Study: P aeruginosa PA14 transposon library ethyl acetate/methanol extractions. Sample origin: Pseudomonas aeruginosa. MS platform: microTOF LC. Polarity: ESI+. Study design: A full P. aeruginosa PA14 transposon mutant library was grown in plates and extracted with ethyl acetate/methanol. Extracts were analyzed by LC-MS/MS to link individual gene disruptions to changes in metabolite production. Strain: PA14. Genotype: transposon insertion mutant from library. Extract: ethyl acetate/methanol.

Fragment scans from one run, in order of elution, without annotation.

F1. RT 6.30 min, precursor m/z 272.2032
pico 272.204 intens. 1000; pico 270.183 intens. 237; pico 198.093 intens. 57; pico 185.080 intens. 154; pico 184.073 intens. 534; pico 173.074 intens. 190; pico 172.078 intens. 86; pico 169.081 intens. 115; pico 159.066 intens. 305

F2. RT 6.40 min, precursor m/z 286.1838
pico 286.185 intens. 1000; pico 284.292 intens. 245; pico 272.212 intens. 162; pico 258.179 intens. 192; pico 230.142 intens. 132; pico 200.084 intens. 156; pico 188.073 intens. 347; pico 186.054 intens. 455; pico 175.064 intens. 629; pico 162.048 intens. 186; pico 159.016 intens. 234

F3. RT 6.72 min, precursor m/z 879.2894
pico 563.670 intens. 11; pico 475.100 intens. 32; pico 474.100 intens. 54; pico 473.100 intens. 388; pico 472.106 intens. 183; pico 471.103 intens. 1000; pico 360.678 intens. 11; pico 288.045 intens. 12; pico 286.036 intens. 48; pico 268.031 intens. 12; pico 217.106 intens. 113; pico 173.119 intens. 28; pico 172.116 intens. 225; pico 116.052 intens. 91

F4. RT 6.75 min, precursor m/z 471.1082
pico 454.412 intens. 75; pico 429.277 intens. 92; pico 350.104 intens. 75; pico 286.048 intens. 116; pico 172.115 intens. 1000; pico 138.128 intens. 92; pico 129.139 intens. 119; pico 118.045 intens. 85; pico 116.058 intens. 694

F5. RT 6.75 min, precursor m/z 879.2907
pico 780.640 intens. 27; pico 474.100 intens. 118; pico 473.102 intens. 438; pico 472.111 intens. 183; pico 471.105 intens. 1000; pico 307.856 intens. 21; pico 288.039 intens. 32; pico 286.033 intens. 89; pico 218.108 intens. 26; pico 217.104 intens. 355; pico 216.114 intens. 27; pico 215.132 intens. 21; pico 172.114 intens. 255; pico 116.053 intens. 118

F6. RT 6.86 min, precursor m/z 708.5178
pico 664.449 intens. 134; pico 663.457 intens. 487; pico 608.392 intens. 217; pico 607.390 intens. 738; pico 552.319 intens. 243; pico 551.322 intens. 540; pico 497.265 intens. 99; pico 496.261 intens. 198; pico 495.261 intens. 1000; pico 439.201 intens. 730; pico 383.135 intens. 107; pico 363.163 intens. 104; pico 307.113 intens. 155; pico 156.939 intens. 88

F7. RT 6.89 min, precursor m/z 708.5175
pico 664.488 intens. 101; pico 663.455 intens. 564; pico 609.399 intens. 81; pico 608.394 intens. 463; pico 607.391 intens. 919; pico 552.326 intens. 208; pico 551.327 intens. 873; pico 497.270 intens. 171; pico 496.266 intens. 463; pico 495.264 intens. 1000; pico 441.213 intens. 77; pico 439.206 intens. 691; pico 383.139 intens. 117; pico 363.160 intens. 104

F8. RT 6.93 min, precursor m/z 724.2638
pico 703.455 intens. 13; pico 687.445 intens. 18; pico 686.449 intens. 260; pico 685.446 intens. 1000; pico 685.238 intens. 78; pico 684.245 intens. 60; pico 683.243 intens. 172; pico 667.211 intens. 20; pico 607.397 intens. 20; pico 495.266 intens. 15; pico 417.117 intens. 11; pico 415.112 intens. 15; pico 399.080 intens. 14; pico 359.051 intens. 16

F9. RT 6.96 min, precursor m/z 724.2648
pico 724.259 intens. 14; pico 687.466 intens. 29; pico 686.448 intens. 256; pico 686.239 intens. 13; pico 685.445 intens. 1000; pico 685.240 intens. 59; pico 684.247 intens. 47; pico 683.245 intens. 197; pico 668.217 intens. 13; pico 667.219 intens. 34; pico 607.377 intens. 16; pico 495.273 intens. 21; pico 415.113 intens. 13; pico 399.082 intens. 14

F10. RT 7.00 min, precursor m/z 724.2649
pico 703.461 intens. 25; pico 686.446 intens. 253; pico 686.232 intens. 26; pico 685.445 intens. 1000; pico 685.241 intens. 108; pico 684.250 intens. 81; pico 683.242 intens. 315; pico 669.207 intens. 44; pico 668.201 intens. 16; pico 667.211 intens. 41; pico 551.333 intens. 23; pico 495.268 intens. 16; pico 417.100 intens. 16; pico 377.285 intens. 16

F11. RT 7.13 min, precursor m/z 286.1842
pico 286.184 intens. 1000; pico 284.323 intens. 68; pico 284.198 intens. 115; pico 242.021 intens. 93; pico 202.090 intens. 74; pico 201.077 intens. 148; pico 200.075 intens. 78; pico 198.096 intens. 121; pico 188.071 intens. 82; pico 187.057 intens. 103; pico 186.056 intens. 376; pico 175.059 intens. 321; pico 159.072 intens. 95; pico 147.060 intens. 89

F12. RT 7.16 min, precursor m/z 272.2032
pico 272.204 intens. 1000; pico 270.186 intens. 303; pico 198.100 intens. 47; pico 186.082 intens. 115; pico 185.083 intens. 190; pico 184.076 intens. 182; pico 182.087 intens. 50; pico 175.066 intens. 127; pico 173.084 intens. 53; pico 172.078 intens. 79; pico 162.029 intens. 50; pico 160.076 intens. 77; pico 159.068 intens. 209; pico 146.061 intens. 56

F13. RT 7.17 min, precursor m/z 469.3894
pico 469.388 intens. 1000; pico 467.326 intens. 32; pico 451.335 intens. 21; pico 429.320 intens. 41; pico 395.172 intens. 27; pico 329.313 intens. 32; pico 286.036 intens. 40; pico 243.293 intens. 16; pico 172.114 intens. 221; pico 135.044 intens. 16; pico 129.996 intens. 25; pico 116.051 intens. 32

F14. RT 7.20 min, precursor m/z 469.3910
pico 469.389 intens. 1000; pico 467.380 intens. 41; pico 466.453 intens. 31; pico 448.456 intens. 20; pico 368.352 intens. 55; pico 328.314 intens. 13; pico 261.169 intens. 16; pico 216.109 intens. 20; pico 172.118 intens. 164; pico 116.055 intens. 15

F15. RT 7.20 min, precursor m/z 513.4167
pico 513.414 intens. 1000; pico 511.404 intens. 50; pico 510.840 intens. 67; pico 510.480 intens. 100; pico 510.336 intens. 145; pico 465.254 intens. 97; pico 260.163 intens. 55; pico 226.953 intens. 62; pico 174.108 intens. 67; pico 172.121 intens. 190; pico 116.052 intens. 72

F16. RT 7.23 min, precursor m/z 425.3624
pico 425.358 intens. 650; pico 423.324 intens. 1000; pico 408.305 intens. 108; pico 407.294 intens. 144; pico 396.287 intens. 47; pico 391.258 intens. 42; pico 381.330 intens. 66; pico 369.327 intens. 68; pico 365.283 intens. 42; pico 215.182 intens. 57; pico 186.883 intens. 53

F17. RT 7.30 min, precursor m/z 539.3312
pico 539.326 intens. 82; pico 537.402 intens. 98; pico 536.613 intens. 45; pico 516.269 intens. 43; pico 499.294 intens. 70; pico 498.287 intens. 216; pico 497.278 intens. 1000; pico 442.231 intens. 79; pico 441.216 intens. 402; pico 371.141 intens. 41; pico 252.880 intens. 39; pico 235.051 intens. 41; pico 172.120 intens. 62; pico 85.102 intens. 70

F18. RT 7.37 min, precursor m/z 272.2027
pico 272.201 intens. 1000; pico 270.185 intens. 206; pico 186.089 intens. 103; pico 185.079 intens. 272; pico 184.074 intens. 190; pico 172.071 intens. 277; pico 160.071 intens. 90; pico 159.068 intens. 237; pico 120.097 intens. 53

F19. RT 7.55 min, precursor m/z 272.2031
pico 270.181 intens. 947; pico 228.143 intens. 179; pico 186.081 intens. 231; pico 185.078 intens. 261; pico 184.076 intens. 1000; pico 175.059 intens. 172; pico 173.082 intens. 201; pico 172.080 intens. 455; pico 168.079 intens. 216; pico 159.067 intens. 843

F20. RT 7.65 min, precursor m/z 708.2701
pico 708.272 intens. 69; pico 686.255 intens. 67; pico 685.251 intens. 81; pico 670.240 intens. 149; pico 669.238 intens. 437; pico 668.240 intens. 429; pico 667.236 intens. 1000; pico 653.208 intens. 92; pico 651.200 intens. 179; pico 479.088 intens. 78; pico 433.120 intens. 157; pico 383.084 intens. 78; pico 317.037 intens. 109; pico 279.118 intens. 83

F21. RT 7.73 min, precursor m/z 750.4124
pico 712.395 intens. 163; pico 711.378 intens. 476; pico 710.385 intens. 595; pico 709.385 intens. 1000; pico 693.347 intens. 111; pico 653.341 intens. 57; pico 650.048 intens. 171; pico 521.235 intens. 57; pico 488.187 intens. 98; pico 441.047 intens. 65; pico 338.021 intens. 54; pico 336.067 intens. 62; pico 317.028 intens. 84; pico 269.024 intens. 82

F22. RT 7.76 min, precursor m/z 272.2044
pico 272.201 intens. 1000; pico 270.189 intens. 209; pico 187.092 intens. 106; pico 186.087 intens. 77; pico 185.083 intens. 135; pico 184.082 intens. 166; pico 172.074 intens. 123; pico 160.062 intens. 72; pico 159.069 intens. 353

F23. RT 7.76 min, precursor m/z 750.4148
pico 732.172 intens. 69; pico 713.347 intens. 57; pico 712.369 intens. 198; pico 711.379 intens. 370; pico 710.388 intens. 393; pico 709.379 intens. 1000; pico 695.336 intens. 81; pico 661.981 intens. 69; pico 631.432 intens. 87; pico 521.212 intens. 87; pico 409.076 intens. 57; pico 379.898 intens. 53; pico 315.067 intens. 55; pico 216.089 intens. 67

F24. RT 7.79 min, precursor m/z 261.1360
pico 207.829 intens. 188; pico 191.079 intens. 134; pico 189.084 intens. 119; pico 186.081 intens. 109; pico 175.065 intens. 1000; pico 147.062 intens. 183; pico 146.056 intens. 252; pico 144.071 intens. 178

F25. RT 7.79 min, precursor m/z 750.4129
pico 712.380 intens. 273; pico 711.375 intens. 335; pico 710.379 intens. 335; pico 709.378 intens. 1000; pico 695.387 intens. 55; pico 694.356 intens. 49; pico 670.203 intens. 83; pico 653.444 intens. 40; pico 547.502 intens. 38; pico 456.232 intens. 42; pico 387.187 intens. 61; pico 301.202 intens. 67; pico 265.953 intens. 53; pico 188.935 intens. 46

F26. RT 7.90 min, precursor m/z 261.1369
pico 228.142 intens. 454; pico 216.106 intens. 454; pico 188.068 intens. 753; pico 186.046 intens. 390; pico 176.071 intens. 299; pico 175.059 intens. 1000; pico 174.064 intens. 247; pico 164.061 intens. 260; pico 160.069 intens. 415; pico 159.062 intens. 584; pico 147.066 intens. 312; pico 145.051 intens. 467

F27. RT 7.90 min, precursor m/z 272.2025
pico 272.199 intens. 1000; pico 270.299 intens. 72; pico 270.188 intens. 385; pico 211.122 intens. 101; pico 202.025 intens. 115; pico 200.107 intens. 97; pico 198.094 intens. 101; pico 185.085 intens. 367; pico 184.076 intens. 633; pico 172.082 intens. 133; pico 168.078 intens. 68; pico 159.068 intens. 219; pico 150.092 intens. 94

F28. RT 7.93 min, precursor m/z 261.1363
pico 258.945 intens. 226; pico 246.122 intens. 206; pico 204.105 intens. 304; pico 188.071 intens. 618; pico 175.063 intens. 1000; pico 152.059 intens. 265; pico 147.070 intens. 304; pico 145.051 intens. 235

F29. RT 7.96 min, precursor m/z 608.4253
pico 608.416 intens. 1000; pico 605.427 intens. 22; pico 566.260 intens. 26; pico 563.351 intens. 23; pico 443.456 intens. 29; pico 403.242 intens. 25; pico 342.404 intens. 41; pico 129.980 intens. 21; pico 122.095 intens. 22
